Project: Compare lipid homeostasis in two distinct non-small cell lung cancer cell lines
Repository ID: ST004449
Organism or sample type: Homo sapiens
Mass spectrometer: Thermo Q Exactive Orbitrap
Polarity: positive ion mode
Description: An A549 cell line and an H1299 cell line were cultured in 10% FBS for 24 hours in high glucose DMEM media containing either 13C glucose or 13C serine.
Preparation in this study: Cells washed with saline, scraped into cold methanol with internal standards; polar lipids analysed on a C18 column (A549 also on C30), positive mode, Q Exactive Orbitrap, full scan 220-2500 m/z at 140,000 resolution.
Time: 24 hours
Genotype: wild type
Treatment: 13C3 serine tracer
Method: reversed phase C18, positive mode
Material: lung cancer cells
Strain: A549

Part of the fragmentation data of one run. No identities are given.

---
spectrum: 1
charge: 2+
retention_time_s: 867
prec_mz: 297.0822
peak_mz: [281.0503,283.0299,299.0611]
intensity: [0.106,0.189,1.000]

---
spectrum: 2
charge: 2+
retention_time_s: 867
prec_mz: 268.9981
peak_mz: [104.9922,186.9951]
intensity: [1.000,0.073]

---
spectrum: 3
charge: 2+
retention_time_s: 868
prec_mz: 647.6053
peak_mz: [51.3582,67.8749,70.7738,89.0693,91.9976,95.0857,143.1074,647.6075]
intensity: [0.061,0.070,0.062,0.081,0.160,0.063,0.073,1.000]

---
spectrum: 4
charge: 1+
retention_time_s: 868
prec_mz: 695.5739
peak_mz: [100.8809,327.2286,355.8568,369.3496,408.0005,695.5674]
intensity: [0.123,1.000,0.163,0.150,0.141,0.649]

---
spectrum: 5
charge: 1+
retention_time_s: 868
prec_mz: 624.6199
peak_mz: [253.2719,264.2671,265.2713,266.2746,284.2866]
intensity: [0.054,0.041,0.073,1.000,0.127]

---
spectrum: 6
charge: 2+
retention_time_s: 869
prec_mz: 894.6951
peak_mz: [86.0963,124.9991,184.0730]
intensity: [0.087,0.041,1.000]

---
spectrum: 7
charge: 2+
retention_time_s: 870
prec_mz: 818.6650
peak_mz: [86.0963,184.0731,185.0766]
intensity: [0.090,1.000,0.133]

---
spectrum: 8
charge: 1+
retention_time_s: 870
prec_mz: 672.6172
peak_mz: [164.0540,193.9445,443.6781,672.6166]
intensity: [0.028,0.026,0.028,1.000]

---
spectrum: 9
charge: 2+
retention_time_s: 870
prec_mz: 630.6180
peak_mz: [252.2674,264.2679,282.2787]
intensity: [0.092,1.000,0.124]

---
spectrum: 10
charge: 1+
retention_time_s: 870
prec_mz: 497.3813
peak_mz: [114.0255,263.9879,414.7120,497.3790]
intensity: [0.349,0.326,0.373,1.000]

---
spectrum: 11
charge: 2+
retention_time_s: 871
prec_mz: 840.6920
peak_mz: [58.5006,61.7024,77.4877,78.0647,82.2478,86.0963,101.4651,109.5249,116.9586,133.5540,146.9817,161.9776,167.5481,184.0733,215.5617,220.0916,311.5615,656.6165,657.6265,781.6147,850.1622]
intensity: [0.050,0.061,0.060,0.058,0.055,0.352,0.082,0.067,0.076,0.066,0.602,0.073,0.068,0.234,0.067,0.068,0.070,0.151,1.000,0.414,0.077]

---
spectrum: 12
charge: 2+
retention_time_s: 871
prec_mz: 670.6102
peak_mz: [52.6965,66.4255,89.6894,95.5646,98.4124,105.0700,111.1172,121.9538,128.0451,155.9514,171.0143,173.0110,228.8596,235.3356,387.3461,520.5910,554.7402,670.6102]
intensity: [0.015,0.018,0.019,0.025,0.020,0.064,0.025,0.020,0.021,0.020,0.028,0.024,0.025,0.022,0.040,0.025,0.030,1.000]
